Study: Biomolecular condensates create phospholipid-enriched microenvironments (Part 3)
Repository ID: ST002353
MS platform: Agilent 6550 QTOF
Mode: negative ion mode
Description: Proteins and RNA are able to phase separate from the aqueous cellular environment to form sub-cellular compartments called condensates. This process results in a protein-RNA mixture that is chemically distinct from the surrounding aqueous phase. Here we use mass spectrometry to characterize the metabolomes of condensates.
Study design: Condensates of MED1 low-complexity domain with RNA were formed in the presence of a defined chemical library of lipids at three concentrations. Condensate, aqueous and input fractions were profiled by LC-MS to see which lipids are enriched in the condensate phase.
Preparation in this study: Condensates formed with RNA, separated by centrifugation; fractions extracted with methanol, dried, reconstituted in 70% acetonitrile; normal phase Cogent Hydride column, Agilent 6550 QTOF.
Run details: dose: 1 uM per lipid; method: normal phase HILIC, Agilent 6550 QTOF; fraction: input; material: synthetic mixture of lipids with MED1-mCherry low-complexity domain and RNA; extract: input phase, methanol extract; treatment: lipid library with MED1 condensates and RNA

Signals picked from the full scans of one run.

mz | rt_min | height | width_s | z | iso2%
823.995 | 0.36 | 2.7e3 | 5 | - | -
1026.927 | 0.41 | 3.1e3 | 25 | - | -
98.955 | 0.44 | 3.2e3 | 13 | - | -
99.009 | 0.61 | 3.8e4 | 13 | - | -
378.043 | 0.61 | 3.8e4 | 4 | - | -
372.032 | 0.61 | 3.6e4 | 6 | - | -
127.003 | 0.61 | 3.4e4 | 7 | - | -
126.905 | 0.61 | 3.1e4 | 13 | - | -
431.086 | 0.64 | 3.8e4 | 8 | - | -
405.023 | 0.64 | 3.7e4 | 13 | - | -
192.991 | 0.66 | 3.6e4 | 15 | - | -
272.064 | 0.66 | 3.5e4 | 12 | - | -
950.157 | 0.66 | 3.1e4 | 10 | - | -
259.003 | 0.66 | 2.7e4 | 13 | - | -
180.990 | 0.66 | 2.7e4 | 6 | - | -
142.996 | 0.68 | 3.3e4 | 14 | - | -
307.078 | 0.68 | 3.2e4 | 10 | - | -
154.948 | 0.68 | 3.1e4 | 13 | - | -
101.060 | 0.68 | 2.9e4 | 13 | - | -
171.068 | 0.69 | 3.5e4 | 15 | - | -
226.995 | 0.69 | 3.4e4 | 12 | - | -
244.989 | 0.69 | 3.3e4 | 15 | - | -
319.114 | 0.69 | 3.2e4 | 14 | - | -
100.934 | 0.69 | 3.1e4 | 9 | - | -
276.999 | 0.69 | 3.0e4 | 10 | - | -
129.092 | 0.69 | 2.9e4 | 14 | - | -
101.048 | 0.69 | 2.8e4 | 9 | - | -
369.009 | 0.69 | 2.5e4 | 6 | - | -
170.993 | 0.71 | 3.4e4 | 15 | - | -
233.077 | 0.71 | 3.3e4 | 14 | - | -
251.129 | 0.71 | 2.7e4 | 12 | - | -
143.107 | 0.73 | 3.7e4 | 15 | - | -
359.015 | 0.73 | 3.3e4 | 5 | - | -
135.971 | 0.73 | 3.1e4 | 14 | - | -
621.130 | 0.74 | 3.9e4 | 13 | - | -
159.066 | 0.74 | 3.7e4 | 13 | - | -
370.054 | 0.74 | 3.2e4 | 14 | - | -
39.004 | 0.76 | 3.0e4 | 15 | - | -
220.989 | 0.79 | 3.6e4 | 15 | - | -
643.311 | 0.91 | 3.6e4 | 6 | - | -
462.963 | 0.96 | 3.0e4 | 11 | - | -
418.974 | 0.97 | 3.7e4 | 14 | - | -
368.977 | 0.99 | 3.8e4 | 14 | - | -
679.406 | 1.02 | 3.7e4 | 12 | - | -
335.189 | 1.04 | 2.5e4 | 10 | - | -
599.248 | 1.07 | 3.0e4 | 6 | - | -
321.173 | 1.09 | 3.6e4 | 12 | - | -
328.895 | 1.12 | 2.9e4 | 7 | - | -
283.945 | 1.12 | 2.7e4 | 8 | - | -
659.335 | 1.12 | 2.6e4 | 8 | - | -
342.006 | 1.12 | 2.1e4 | 5 | - | -
124.986 | 1.14 | 3.7e4 | 9 | - | -
410.161 | 1.14 | 2.6e4 | 6 | - | -
673.352 | 1.14 | 2.6e4 | 6 | - | -
396.145 | 1.16 | 2.9e4 | 7 | - | -
162.914 | 1.16 | 2.3e4 | 4 | - | -
375.975 | 1.16 | 2.0e4 | 6 | - | -
295.136 | 1.16 | 1.9e4 | 7 | - | -
313.956 | 1.16 | 1.4e4 | 5 | - | -
178.844 | 1.17 | 3.9e4 | 4 | - | -
180.842 | 1.17 | 3.8e4 | 4 | - | -
275.168 | 1.17 | 3.5e4 | 9 | - | -
194.990 | 1.17 | 3.4e4 | 21 | - | -
585.207 | 1.17 | 2.7e4 | 4 | - | -
197.048 | 1.17 | 2.4e4 | 10 | - | -
797.457 | 1.17 | 2.0e4 | 5 | - | -
211.027 | 1.17 | 1.9e4 | 7 | - | -
626.251 | 1.17 | 1.6e4 | 4 | - | -
294.984 | 1.17 | 1.4e4 | 8 | - | -
183.033 | 1.19 | 2.9e4 | 7 | - | -
130.993 | 1.19 | 2.7e4 | 14 | - | -
218.986 | 1.19 | 2.6e4 | 16 | - | -
283.111 | 1.19 | 2.6e4 | 4 | - | -
276.993 | 1.19 | 2.0e4 | 7 | - | -
244.989 | 1.19 | 1.9e4 | 17 | - | -
321.209 | 1.19 | 1.8e4 | 4 | - | -
213.043 | 1.19 | 1.5e4 | 5 | - | -
289.008 | 1.19 | 1.0e4 | 5 | - | -
461.107 | 1.21 | 3.5e4 | 8 | - | -
174.005 | 1.21 | 3.5e4 | 5 | - | -
140.986 | 1.21 | 2.7e4 | 6 | - | -
185.012 | 1.21 | 2.7e4 | 6 | - | -
433.073 | 1.21 | 2.6e4 | 6 | - | -
155.071 | 1.21 | 2.4e4 | 10 | - | -
193.090 | 1.21 | 2.4e4 | 4 | - | -
164.002 | 1.21 | 2.3e4 | 5 | - | -
199.026 | 1.21 | 1.9e4 | 5 | - | -
475.122 | 1.21 | 1.8e4 | 4 | - | -
447.091 | 1.21 | 1.8e4 | 5 | - | -
341.006 | 1.21 | 1.6e4 | 7 | - | -
613.298 | 1.21 | 1.6e4 | 4 | - | -
425.038 | 1.21 | 1.3e4 | 5 | - | -
195.031 | 1.21 | 1.2e4 | 4 | - | -
591.028 | 1.21 | 1.1e4 | 4 | - | -
215.023 | 1.22 | 2.4e4 | 7 | - | -
188.985 | 1.22 | 1.5e4 | 4 | - | -
373.011 | 1.22 | 1.4e4 | 7 | - | -
567.258 | 1.22 | 1.3e4 | 4 | - | -
423.941 | 1.22 | 1.1e4 | 4 | - | -
235.004 | 1.24 | 3.6e4 | 31 | - | -
298.034 | 1.24 | 3.6e4 | 12 | - | -
625.239 | 1.24 | 3.2e4 | 5 | - | -
340.045 | 1.24 | 2.9e4 | 9 | - | -
639.255 | 1.24 | 2.9e4 | 6 | - | -
245.987 | 1.24 | 2.5e4 | 19 | - | -
340.004 | 1.24 | 2.3e4 | 9 | - | -
639.089 | 1.24 | 2.2e4 | 4 | - | -
316.041 | 1.24 | 1.9e4 | 4 | - | -
580.091 | 1.24 | 1.6e4 | 4 | - | -
252.015 | 1.24 | 1.6e4 | 6 | - | -
162.020 | 1.24 | 1.6e4 | 6 | - | -
358.055 | 1.24 | 1.5e4 | 4 | - | -
235.954 | 1.24 | 1.5e4 | 5 | - | -
267.014 | 1.24 | 1.5e4 | 6 | - | -
376.058 | 1.25 | 2.8e4 | 5 | - | -
155.866 | 1.25 | 2.8e4 | 14 | - | -
218.964 | 1.25 | 2.1e4 | 11 | - | -
132.900 | 1.25 | 1.9e4 | 6 | - | -
347.006 | 1.25 | 1.8e4 | 7 | - | -
137.892 | 1.25 | 1.5e4 | 4 | - | -
116.929 | 1.25 | 1.5e4 | 6 | - | -
153.869 | 1.27 | 3.9e4 | 14 | - | -
765.369 | 1.27 | 2.1e4 | 7 | - | -
1035.995 | 1.27 | 1.9e4 | 16 | - | -
356.172 | 1.29 | 2.7e4 | 9 | - | -
636.275 | 1.29 | 2.6e4 | 4 | - | -
206.011 | 1.29 | 2.5e4 | 20 | - | -
737.327 | 1.29 | 2.4e4 | 6 | - | -
1195.527 | 1.29 | 2.3e4 | 7 | - | -
962.326 | 1.29 | 2.2e4 | 7 | - | -
1209.542 | 1.29 | 1.9e4 | 6 | - | -
257.939 | 1.30 | 3.0e4 | 8 | - | -
935.980 | 1.30 | 2.8e4 | 5 | - | -
608.245 | 1.30 | 2.2e4 | 6 | - | -
371.179 | 1.30 | 1.8e4 | 8 | - | -
241.143 | 1.30 | 1.8e4 | 9 | - | -
935.309 | 1.30 | 1.7e4 | 5 | - | -
625.213 | 1.32 | 3.7e4 | 6 | - | -
415.208 | 1.32 | 2.7e4 | 9 | - | -
626.215 | 1.32 | 2.5e4 | 5 | - | -
943.372 | 1.32 | 2.1e4 | 4 | - | -
931.038 | 1.32 | 1.8e4 | 5 | - | -
958.053 | 1.32 | 1.8e4 | 5 | - | -
818.487 | 1.32 | 1.7e4 | 6 | - | -
649.046 | 1.34 | 1.7e4 | 13 | - | -
698.286 | 1.35 | 3.3e4 | 6 | - | -
673.264 | 1.35 | 1.6e4 | 4 | - | -
459.326 | 1.35 | 1.5e4 | 4 | - | -
159.066 | 1.35 | 1.4e4 | 4 | - | -
276.999 | 1.35 | 1.3e4 | 9 | - | -
671.266 | 1.37 | 3.4e4 | 8 | - | -
596.333 | 1.37 | 3.3e4 | 5 | - | -
137.025 | 1.37 | 2.6e4 | 4 | - | -
564.343 | 1.37 | 2.5e4 | 4 | - | -
369.205 | 1.37 | 2.4e4 | 4 | - | -
445.221 | 1.37 | 2.0e4 | 4 | - | -
250.145 | 1.37 | 1.8e4 | 8 | - | -
273.131 | 1.37 | 1.5e4 | 12 | - | -
572.260 | 1.37 | 1.4e4 | 7 | - | -
207.139 | 1.39 | 2.7e4 | 12 | - | -
205.160 | 1.39 | 2.6e4 | 4 | - | -
346.159 | 1.39 | 1.4e4 | 7 | - | -
530.250 | 1.40 | 2.5e4 | 5 | - | -
406.234 | 1.40 | 1.9e4 | 4 | - | -
397.001 | 1.40 | 1.3e4 | 6 | - | -
334.001 | 1.42 | 2.9e4 | 7 | - | -
415.009 | 1.42 | 2.1e4 | 9 | - | -
352.010 | 1.44 | 3.5e4 | 10 | - | -
640.399 | 1.44 | 2.5e4 | 9 | - | -
714.451 | 1.44 | 2.5e4 | 8 | - | -
546.256 | 1.44 | 1.5e4 | 10 | - | -
535.246 | 1.45 | 3.5e4 | 8 | 1 | -
187.098 | 1.45 | 3.4e4 | 4 | - | -
672.404 | 1.45 | 2.2e4 | 9 | - | -
442.212 | 1.45 | 1.5e4 | 6 | - | -
421.225 | 1.45 | 1.2e4 | 4 | - | -
269.212 | 1.47 | 3.8e4 | 4 | - | -
551.241 | 1.47 | 3.4e4 | 9 | 1 | 39
520.026 | 1.47 | 3.0e4 | 4 | - | -
280.152 | 1.47 | 2.9e4 | 7 | - | -
365.245 | 1.47 | 2.8e4 | 8 | - | -
355.061 | 1.47 | 2.8e4 | 5 | - | -
341.162 | 1.47 | 2.7e4 | 6 | - | -
369.300 | 1.47 | 2.3e4 | 5 | - | -
362.172 | 1.47 | 1.8e4 | 6 | - | -
434.269 | 1.47 | 1.6e4 | 8 | - | -
331.202 | 1.49 | 2.8e4 | 4 | - | -
449.180 | 1.49 | 2.1e4 | 6 | - | -
200.004 | 1.49 | 1.4e4 | 10 | - | -
137.892 | 1.49 | 1.3e4 | 15 | - | -
540.294 | 1.50 | 3.3e4 | 7 | - | -
386.284 | 1.50 | 3.3e4 | 7 | - | -
448.173 | 1.50 | 3.2e4 | 8 | - | -
341.269 | 1.50 | 3.1e4 | 9 | - | -
488.237 | 1.50 | 3.0e4 | 10 | - | -
377.246 | 1.50 | 2.8e4 | 6 | - | -
463.218 | 1.50 | 2.8e4 | 5 | - | -
351.045 | 1.50 | 2.6e4 | 19 | - | -
343.133 | 1.50 | 2.5e4 | 6 | - | -
347.196 | 1.50 | 2.3e4 | 6 | - | -
